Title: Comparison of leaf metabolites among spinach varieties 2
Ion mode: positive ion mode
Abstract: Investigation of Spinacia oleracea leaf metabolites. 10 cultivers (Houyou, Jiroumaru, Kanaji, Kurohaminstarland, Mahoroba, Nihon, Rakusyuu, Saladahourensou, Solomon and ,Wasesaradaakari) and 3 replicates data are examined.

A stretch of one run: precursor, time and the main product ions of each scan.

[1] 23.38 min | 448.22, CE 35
strong (>30%): 250.89 430.59 268.95 195.18
medium (5-30%): 233.12 429.03 309.44 434.32 359.09 431.63

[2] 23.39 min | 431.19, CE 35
strong (>30%): 413.21 334.89
medium (5-30%): 359.18 422.67 394.98 333.47 404.39 371.51 294.83 341.09

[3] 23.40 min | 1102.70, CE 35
strong (>30%): 666.26 665.29 1084.65 1044.39
medium (5-30%): 648.33 486.29 647.31 485.40 892.29 1083.94

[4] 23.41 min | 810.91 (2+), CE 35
strong (>30%): 736.56 680.01
medium (5-30%): 788.04 1164.59 666.09 737.54 1165.59 722.39 1221.57 1065.64

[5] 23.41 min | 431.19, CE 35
strong (>30%): 412.95 369.38 333.45 377.13 415.80 413.86 233.01 385.28 383.07 387.65

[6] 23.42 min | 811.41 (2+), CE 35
strong (>30%): 737.08 680.19 736.42
medium (5-30%): 788.33 1165.58 1164.55 722.80 666.46 793.71 681.07

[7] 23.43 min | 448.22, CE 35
strong (>30%): 250.93 430.33 268.92
medium (5-30%): 195.23 232.94 236.24 368.37 412.39 431.02 159.43

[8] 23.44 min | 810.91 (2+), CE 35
strong (>30%): 736.35 680.07 737.03
medium (5-30%): 1164.54 722.65 788.57 1165.63 793.33 787.88 665.89

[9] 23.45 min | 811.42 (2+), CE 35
strong (>30%): 736.83 680.23
medium (5-30%): 737.56 788.55 681.03 1165.53 666.34 1164.53 722.83 793.42

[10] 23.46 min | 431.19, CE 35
strong (>30%): 413.12 404.09 414.42 248.85 250.95
medium (5-30%): 297.43 387.36 296.51 341.44 211.00

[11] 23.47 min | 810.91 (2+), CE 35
strong (>30%): 736.56 680.10
medium (5-30%): 788.07 1164.58 666.05 722.72 1165.60 1065.52 737.45 793.65

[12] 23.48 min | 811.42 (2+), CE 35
strong (>30%): 737.05 680.14 736.32
medium (5-30%): 788.27 1165.56 1164.50 680.98 722.76 789.05 666.60

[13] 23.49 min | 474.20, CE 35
strong (>30%): 226.22 225.13 456.05 207.23 208.27
medium (5-30%): 438.22 411.68 415.30 149.15 233.13

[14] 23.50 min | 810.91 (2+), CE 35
strong (>30%): 736.57
medium (5-30%): 679.86 680.52 788.09 1164.61 666.05 722.65 737.47 1165.52 1065.50

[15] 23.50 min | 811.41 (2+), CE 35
strong (>30%): 736.92 680.23
medium (5-30%): 788.51 1165.53 681.12 666.56 722.83 794.11 1164.54 737.92

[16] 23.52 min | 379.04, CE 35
strong (>30%): 311.03 310.13

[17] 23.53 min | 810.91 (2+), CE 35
strong (>30%): 736.57 680.10
medium (5-30%): 1164.56 722.56 737.42 788.60 1165.58 787.83 793.56 665.92

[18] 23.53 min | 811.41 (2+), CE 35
strong (>30%): 736.91 680.28
medium (5-30%): 1165.54 788.36 666.56 722.85 681.05 789.10 1222.64 794.08

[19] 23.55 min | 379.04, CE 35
strong (>30%): 311.13 310.10

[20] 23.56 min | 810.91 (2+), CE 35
strong (>30%): 736.63 680.05
medium (5-30%): 788.21 666.04 1164.59 722.52 737.45 1165.61 793.31 1065.48

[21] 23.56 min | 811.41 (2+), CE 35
strong (>30%): 737.07 680.20
medium (5-30%): 736.28 1165.56 788.28 666.19 681.08 1066.53 722.77 793.75

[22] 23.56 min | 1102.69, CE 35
strong (>30%): 666.40 665.34 1084.68 648.25
medium (5-30%): 647.31 1044.53 486.39 485.30 971.60 892.35

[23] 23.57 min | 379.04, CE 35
strong (>30%): 311.01 310.17

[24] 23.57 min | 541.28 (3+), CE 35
strong (>30%): 736.88
medium (5-30%): 510.08 491.57 525.76 680.41
weak (<5%): 498.54 376.19 482.39 497.53 1221.67

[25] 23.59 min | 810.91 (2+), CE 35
strong (>30%): 736.30 680.04 737.01
medium (5-30%): 1164.57 788.18 722.45 1165.61 1065.55 793.60 1221.65

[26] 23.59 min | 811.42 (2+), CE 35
strong (>30%): 737.03 736.31 680.14
medium (5-30%): 788.22 1164.52 1165.61 722.70 666.18 681.02 801.79

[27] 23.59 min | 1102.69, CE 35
strong (>30%): 666.33 665.28 1084.52
medium (5-30%): 1044.43 648.39 485.23 647.29 486.29 892.47 607.44

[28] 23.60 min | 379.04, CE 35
strong (>30%): 310.99 309.98

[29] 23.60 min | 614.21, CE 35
strong (>30%): 596.12 596.95 566.86 531.15
medium (5-30%): 587.43 448.39 578.27 368.28 400.07 178.24

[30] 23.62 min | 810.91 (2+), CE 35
strong (>30%): 736.39 737.02 679.85 680.47
medium (5-30%): 788.15 722.69 1164.61 793.16 1165.63 665.89

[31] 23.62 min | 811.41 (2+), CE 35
strong (>30%): 736.80 680.22
medium (5-30%): 737.53 788.31 1165.53 680.98 722.91 666.64 1164.46 793.47

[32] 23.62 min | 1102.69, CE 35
strong (>30%): 665.27 666.37 1084.60
medium (5-30%): 647.34 1044.46 648.28 1083.66 485.30 486.41 892.38

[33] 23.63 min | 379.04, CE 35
strong (>30%): 311.00 310.00

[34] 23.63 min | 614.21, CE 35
strong (>30%): 596.31 452.38 451.26 566.88
medium (5-30%): 558.42 399.38 401.29 582.90 581.55 450.28

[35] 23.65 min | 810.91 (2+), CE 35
strong (>30%): 736.56 680.10
medium (5-30%): 737.45 665.96 1164.62 1165.51 788.39 722.64 793.33 1065.50

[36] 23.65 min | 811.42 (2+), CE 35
strong (>30%): 736.61 680.62
medium (5-30%): 679.86 737.47 788.58 1164.55 1165.60 666.14 801.89 723.09

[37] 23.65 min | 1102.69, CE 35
strong (>30%): 666.30 665.32 1084.42
medium (5-30%): 1044.40 648.38 647.28 486.25 485.31 892.57 607.34

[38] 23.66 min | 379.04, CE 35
strong (>30%): 310.98 309.97

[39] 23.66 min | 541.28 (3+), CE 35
strong (>30%): 736.71 737.42
medium (5-30%): 680.34 491.59 509.81 525.86
weak (<5%): 497.65 498.44 529.38 583.29

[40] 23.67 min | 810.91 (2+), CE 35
strong (>30%): 736.58
medium (5-30%): 679.88 788.08 680.50 1164.53 666.05 1165.63 737.47 723.13 1065.52

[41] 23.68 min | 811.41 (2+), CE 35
strong (>30%): 736.77 680.45 737.47
medium (5-30%): 788.54 1165.49 722.99 666.19 1164.56 1222.60 679.83

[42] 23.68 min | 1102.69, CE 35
strong (>30%): 666.41 665.22 1084.62 648.30
medium (5-30%): 486.29 647.32 1044.39 485.31 971.54 892.60

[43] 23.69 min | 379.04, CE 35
strong (>30%): 311.07 310.12

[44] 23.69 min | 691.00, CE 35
strong (>30%): 672.22 673.26 654.30
medium (5-30%): 572.16 655.37 596.55 497.41 514.23 411.27 561.51

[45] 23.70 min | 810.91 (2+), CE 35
strong (>30%): 736.61
medium (5-30%): 680.46 679.83 1164.57 788.10 666.09 737.42 722.70 793.21 1165.63

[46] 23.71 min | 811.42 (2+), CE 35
strong (>30%): 736.69 680.10
medium (5-30%): 737.57 788.26 1164.60 666.17 680.96 722.76 1165.59 793.63

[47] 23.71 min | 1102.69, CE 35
strong (>30%): 665.29 666.28 1084.68
medium (5-30%): 647.31 648.29 485.29 1044.50 486.37 1083.60 1043.40

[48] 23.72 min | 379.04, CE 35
strong (>30%): 311.05 310.09

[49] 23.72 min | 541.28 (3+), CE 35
strong (>30%): 736.79
medium (5-30%): 491.54 509.94 525.64 737.55
weak (<5%): 680.21 498.00 482.26 582.94

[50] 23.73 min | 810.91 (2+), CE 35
strong (>30%): 736.56 679.85
medium (5-30%): 680.62 1164.60 788.14 666.08 737.43 1165.67 793.16 1065.46

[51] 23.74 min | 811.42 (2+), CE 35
strong (>30%): 737.04 736.40 680.14
medium (5-30%): 788.17 1164.50 722.71 1165.53 801.71 681.06 665.92

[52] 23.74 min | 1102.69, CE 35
strong (>30%): 665.24 666.40 1084.72
medium (5-30%): 647.34 485.31 648.32 1044.37 486.26 1083.63 892.36

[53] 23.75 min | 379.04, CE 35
strong (>30%): 310.96 309.98

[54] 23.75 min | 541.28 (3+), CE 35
strong (>30%): 736.77
medium (5-30%): 491.49 509.79 525.83 737.44 680.24
weak (<5%): 498.03 583.06

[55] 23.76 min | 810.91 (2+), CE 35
strong (>30%): 736.57 680.09
medium (5-30%): 1164.60 787.88 737.45 1165.57 665.83 1221.62 1065.39 722.99

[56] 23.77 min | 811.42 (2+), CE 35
strong (>30%): 736.75 680.18
medium (5-30%): 737.52 1165.51 788.23 680.99 1164.47 722.79 666.62 665.97

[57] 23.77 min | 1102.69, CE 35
strong (>30%): 665.32 666.35 1084.63
medium (5-30%): 647.32 485.33 648.24 1083.66 486.36 1044.42 339.19

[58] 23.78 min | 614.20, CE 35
strong (>30%): 596.27 567.16 400.26 452.39 597.18
medium (5-30%): 450.37 399.33 581.43 448.05 457.35

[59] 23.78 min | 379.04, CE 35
strong (>30%): 311.00 310.01

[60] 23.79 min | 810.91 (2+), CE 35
strong (>30%): 736.35 680.11 737.04 788.14 1164.47
medium (5-30%): 722.59 1165.51 666.02 1065.46 1221.64

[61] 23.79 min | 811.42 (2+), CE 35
strong (>30%): 736.74 680.17
medium (5-30%): 737.55 788.23 680.97 723.26 666.38 1165.50 1164.53 793.71

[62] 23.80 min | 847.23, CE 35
strong (>30%): 772.17 772.90
medium (5-30%): 802.18 736.98 714.89 802.98 347.29 830.24 810.50 758.71

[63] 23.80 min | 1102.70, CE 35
strong (>30%): 666.31 665.30 1084.71
medium (5-30%): 648.28 647.36 1044.52 485.28 486.28 971.50 892.48

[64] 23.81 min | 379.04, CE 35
strong (>30%): 311.03 310.12

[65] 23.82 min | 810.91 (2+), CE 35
strong (>30%): 736.32 736.98 679.86 680.50 1164.61
medium (5-30%): 666.14 722.61 787.95 1165.60 788.59

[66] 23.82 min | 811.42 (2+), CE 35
strong (>30%): 737.22 680.20 736.47
medium (5-30%): 788.35 680.98 722.90 1165.57 666.14 1164.63 794.06

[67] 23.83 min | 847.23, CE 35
strong (>30%): 772.27 715.58 716.51
medium (5-30%): 773.05 347.14 764.02 828.52 824.90 808.71 680.74

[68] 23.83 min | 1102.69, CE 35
strong (>30%): 666.31 665.31 1084.64 648.29
medium (5-30%): 486.34 1044.56 485.37 647.24 892.31 1043.85

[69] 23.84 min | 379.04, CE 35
strong (>30%): 311.01
medium (5-30%): 310.01

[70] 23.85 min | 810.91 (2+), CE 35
strong (>30%): 736.30 737.01 680.03 1164.47
medium (5-30%): 788.20 722.69 665.86 793.24 1165.64 1221.56

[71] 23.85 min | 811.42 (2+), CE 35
strong (>30%): 736.75 680.53 737.52
medium (5-30%): 722.86 1165.61 788.25 666.58 1222.63 679.83 1164.64

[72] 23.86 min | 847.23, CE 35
strong (>30%): 772.61 716.13 771.90
medium (5-30%): 828.40 838.34 510.90 823.96 773.61 347.11 829.41

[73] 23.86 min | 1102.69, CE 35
strong (>30%): 666.34 665.35 1084.75 1044.51 648.34
medium (5-30%): 486.34 647.24 485.33 893.20 1084.04

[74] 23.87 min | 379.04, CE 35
strong (>30%): 310.96 309.97

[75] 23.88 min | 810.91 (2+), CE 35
strong (>30%): 736.59
medium (5-30%): 680.49 679.81 1164.52 737.47 788.58 666.07 1165.52 787.81 722.41

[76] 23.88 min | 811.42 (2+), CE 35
strong (>30%): 736.68 680.11
medium (5-30%): 788.13 1164.57 737.51 666.12 722.67 1165.61 680.92 801.71

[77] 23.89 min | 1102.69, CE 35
strong (>30%): 665.29 666.32 1084.76 647.27
medium (5-30%): 485.34 648.31 1083.68 1044.59 486.29 1043.36

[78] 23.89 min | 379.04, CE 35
strong (>30%): 311.00 310.15

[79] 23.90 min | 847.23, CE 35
strong (>30%): 772.37 829.50 773.13
medium (5-30%): 758.49 818.16 610.23 824.63 347.33 811.74 715.29

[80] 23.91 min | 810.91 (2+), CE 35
strong (>30%): 736.65 680.05
medium (5-30%): 788.18 1164.48 722.65 1165.65 1221.63 793.52 665.78 1065.50

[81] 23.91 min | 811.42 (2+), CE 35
strong (>30%): 736.64 680.55
medium (5-30%): 737.47 679.84 788.69 666.14 1164.66 1165.63 723.13 1065.46

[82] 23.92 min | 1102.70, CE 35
strong (>30%): 666.35 665.30 1084.58
medium (5-30%): 648.43 647.30 1044.47 486.41 485.35 893.42 971.54

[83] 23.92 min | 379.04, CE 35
strong (>30%): 310.97 310.01

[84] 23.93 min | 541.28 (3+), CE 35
strong (>30%): 736.84
medium (5-30%): 737.53 491.62 509.95
weak (<5%): 680.36 525.97 497.82

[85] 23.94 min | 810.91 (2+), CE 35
strong (>30%): 736.59 680.04
medium (5-30%): 1164.59 788.13 666.05 1165.60 722.57 737.44 793.24 1221.53

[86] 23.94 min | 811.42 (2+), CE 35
strong (>30%): 737.05 680.13 736.34
medium (5-30%): 788.35 1165.49 1164.48 722.73 680.99 1065.67 666.55

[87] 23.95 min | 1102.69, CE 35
strong (>30%): 666.43 665.35 1084.68 648.37 1044.49 485.30
medium (5-30%): 647.30 486.27 892.32 893.40

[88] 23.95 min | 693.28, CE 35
strong (>30%): 675.11 657.34
medium (5-30%): 643.27 661.23 625.20
weak (<5%): 287.30 361.23

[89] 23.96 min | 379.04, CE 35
strong (>30%): 310.94
medium (5-30%): 309.99

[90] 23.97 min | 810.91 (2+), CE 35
strong (>30%): 737.03 680.10 736.25 1164.53
medium (5-30%): 787.87 666.02 722.63 788.58 1165.59 1221.65

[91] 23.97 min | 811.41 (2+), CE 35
strong (>30%): 737.07 680.27 736.41
medium (5-30%): 680.97 788.39 1165.54 666.15 722.79 1164.47 789.10

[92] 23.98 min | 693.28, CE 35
strong (>30%): 675.15 657.21
medium (5-30%): 643.14 661.21
weak (<5%): 287.21 625.23 361.15

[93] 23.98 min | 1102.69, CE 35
strong (>30%): 665.28 666.33 1084.52 647.29
medium (5-30%): 486.29 485.31 648.40 1083.54 1044.51 892.41

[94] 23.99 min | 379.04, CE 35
strong (>30%): 310.99 310.16

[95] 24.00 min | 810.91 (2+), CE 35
strong (>30%): 736.38 737.03 680.48 679.80 1164.54
medium (5-30%): 788.07 666.14 722.65 1165.50 1221.58

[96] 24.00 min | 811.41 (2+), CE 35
strong (>30%): 736.71 680.27
medium (5-30%): 737.49 1165.53 788.35 722.99 681.05 793.37 1164.53 1222.65

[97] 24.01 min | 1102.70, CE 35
strong (>30%): 665.31 666.31 1084.57 485.37
medium (5-30%): 647.30 648.43 486.33 1044.43 892.38 1083.75

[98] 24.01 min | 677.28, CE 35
strong (>30%): 522.21 520.29
medium (5-30%): 645.25 659.11 538.30
weak (<5%): 490.26 641.20 492.27

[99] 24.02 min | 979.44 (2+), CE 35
strong (>30%): 954.49
medium (5-30%): 927.22 641.14 700.96 553.29 782.28 584.60 808.49 583.00 671.99

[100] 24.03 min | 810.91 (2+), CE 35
strong (>30%): 736.58 680.10
medium (5-30%): 1164.53 722.67 666.07 737.46 787.87 1165.54 788.55 1065.51

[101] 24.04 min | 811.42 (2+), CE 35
strong (>30%): 737.10 680.22
medium (5-30%): 736.34 788.33 681.01 1165.55 722.80 666.18 1164.63 802.10

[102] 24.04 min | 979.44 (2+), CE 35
strong (>30%): 568.38 1449.35 908.46 1031.67
medium (5-30%): 788.67 1140.06 961.38 731.41 701.33 591.14

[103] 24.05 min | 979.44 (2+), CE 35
strong (>30%): 1063.50
medium (5-30%): 641.53 1384.58 947.79 1110.94 946.98 348.40 630.12
weak (<5%): 509.15

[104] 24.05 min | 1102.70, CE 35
strong (>30%): 666.30 665.28 1084.64 648.42
medium (5-30%): 486.35 647.33 1044.42 485.34 892.35 608.32

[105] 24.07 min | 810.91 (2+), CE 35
strong (>30%): 736.38 737.00 679.84 680.51
medium (5-30%): 788.15 1164.51 722.58 1165.55 793.26 666.00

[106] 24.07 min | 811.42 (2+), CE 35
strong (>30%): 736.65 680.10
medium (5-30%): 737.54 1164.51 788.64 1165.55 666.15 801.85 681.00 787.87

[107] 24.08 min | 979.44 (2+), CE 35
strong (>30%): 1239.20 1178.28 932.30 1501.56 754.41 857.21 810.82 574.97 1512.88 349.29

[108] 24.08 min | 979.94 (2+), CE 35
strong (>30%): 925.26 641.08 833.72 947.26 849.32 713.55 720.19 853.92 961.34
medium (5-30%): 773.57

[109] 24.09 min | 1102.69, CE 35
strong (>30%): 665.34 666.32 1084.56 648.23
medium (5-30%): 647.21 1044.53 485.34 486.36 607.31 892.42

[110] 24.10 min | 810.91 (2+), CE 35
strong (>30%): 736.66
medium (5-30%): 679.90 680.51 788.09 1164.56 722.65 1165.54 1065.53 793.68 666.02

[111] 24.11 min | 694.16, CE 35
strong (>30%): 676.27 675.26 661.96 643.31 644.23 657.23
medium (5-30%): 658.13 320.32 319.36 300.27

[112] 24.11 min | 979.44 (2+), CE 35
strong (>30%): 640.70 789.52 1172.62 1171.39 788.48 702.92 389.61 689.42 947.39 641.33

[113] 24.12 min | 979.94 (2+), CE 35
strong (>30%): 598.25 641.45 803.50 905.57
medium (5-30%): 471.57 1873.53

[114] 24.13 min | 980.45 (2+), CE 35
strong (>30%): 1107.33 799.91 1104.37 1120.16 1279.77
medium (5-30%): 855.05 1126.85 817.97 445.10 855.73

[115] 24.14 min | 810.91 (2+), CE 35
strong (>30%): 736.62 680.04
medium (5-30%): 1164.53 722.67 737.42 787.93 666.12 1065.55 1165.57 788.68

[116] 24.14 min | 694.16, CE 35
strong (>30%): 676.22 675.16 657.57
medium (5-30%): 662.24 644.19 658.59 661.37 643.07 595.55 305.05

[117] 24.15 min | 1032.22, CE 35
strong (>30%): 765.51

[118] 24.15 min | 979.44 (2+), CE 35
strong (>30%): 1172.29 1072.04 904.94 1163.28 1372.44 459.45 1029.88
medium (5-30%): 600.77 529.15 641.19
